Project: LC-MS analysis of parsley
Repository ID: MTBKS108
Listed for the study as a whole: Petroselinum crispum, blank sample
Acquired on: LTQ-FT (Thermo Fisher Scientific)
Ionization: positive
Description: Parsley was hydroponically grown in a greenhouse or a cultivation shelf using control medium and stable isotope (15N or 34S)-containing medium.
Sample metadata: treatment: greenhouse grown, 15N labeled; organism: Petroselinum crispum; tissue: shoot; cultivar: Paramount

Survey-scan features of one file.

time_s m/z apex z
6167 690.6989 3.5e4 -
6167 613.9566 3.2e4 -
6167 526.2457 2.5e4 -
6168 533.2892 5.3e4 -
6168 556.2413 2.5e4 -
6170 588.3796 9.1e4 1
6170 963.5019 6.4e4 1
6172 599.3594 1.3e5 1
6172 443.2502 1.2e5 1
6172 573.3436 1.1e5 -
6172 585.3436 9.3e4 1
6172 942.5721 8.7e4 1
6172 533.3304 7.7e4 1
6172 535.3109 6.2e4 1
6172 581.6308 5.1e4 -
6172 650.0554 4.8e4 -
6172 133.0805 4.8e4 -
6172 182.1136 4.6e4 -
6172 536.3155 4.1e4 1
6172 353.1996 3.9e4 -
6172 480.4798 3.7e4 -
6172 267.1570 3.7e4 -
6172 736.7260 3.4e4 -
6172 552.5519 3.2e4 -
6172 106.4652 3.2e4 -
6172 1105.0696 2.8e4 -
6172 273.1693 2.8e4 -
6172 205.4622 2.5e4 -
6172 308.1875 2.4e4 -
6172 586.3430 2.4e4 -
6172 383.1922 2.3e4 -
6173 537.2450 4.8e4 1
6173 615.3546 4.2e4 -
6173 426.2375 3.7e4 1
6173 177.4397 3.2e4 -
6173 177.4384 3.2e4 -
6173 266.6564 2.6e4 -
6175 179.0934 1.2e5 -
6175 268.6356 1.1e5 -
6175 184.4183 9.9e4 -
6175 276.6227 9.6e4 -
6175 268.6388 6.4e4 2
6175 546.3185 5.8e4 1
6175 276.6261 5.5e4 -
6175 273.1661 4.8e4 -
6175 536.3106 3.5e4 1
6177 581.6038 4.1e4 -
6178 526.2302 4.8e4 -
6178 581.6213 4.8e4 -
6178 650.0446 4.7e4 -
6178 613.9328 3.6e4 -
6178 480.4722 3.5e4 -
6178 690.6709 3.3e4 -
6178 1381.2977 3.2e4 -
6178 552.5410 2.8e4 -
6178 1105.0538 2.6e4 -
6180 538.2674 8.0e4 -
6180 736.7144 3.5e4 -
6180 491.3064 2.4e4 1
6182 529.2724 1.2e5 1
6182 1003.6100 8.0e4 1
6182 651.1574 5.0e4 -
6182 536.3745 4.1e4 1
6182 1381.2665 3.0e4 -
6182 690.6563 2.4e4 -
6183 522.3591 6.9e4 1
6183 473.3058 5.6e4 1
6183 650.0249 3.8e4 -
6183 526.2150 3.7e4 -
6183 680.4817 3.1e4 1
6183 736.6978 2.7e4 -
6183 480.4587 2.6e4 -
6185 919.4732 6.2e4 1
6186 164.4174 3.5e4 -
6188 503.3037 9.3e4 -
6188 489.2657 2.5e4 -
6189 494.2432 1.3e5 -
6189 488.3019 1.2e5 1
6189 544.3530 7.9e4 1
6189 488.2675 7.9e4 1
6189 244.6456 6.4e4 2
6189 517.3194 4.9e4 -
6189 169.7422 4.6e4 -
6189 555.3325 4.4e4 1
6189 254.6093 4.2e4 -
6189 526.2357 3.8e4 -
6189 581.6290 3.7e4 -
6189 572.3325 3.5e4 1
6189 650.0544 3.4e4 -
6189 244.1499 3.1e4 -
6189 167.4377 3.1e4 -
6189 736.7239 2.9e4 -
6189 613.9402 2.8e4 -
6189 122.0737 2.8e4 -
6189 254.6118 2.8e4 -
6189 490.2759 2.7e4 -
6189 690.6817 2.6e4 -
6191 510.2173 1.3e5 -
6191 399.2234 7.1e4 1
6191 509.2085 5.8e4 -
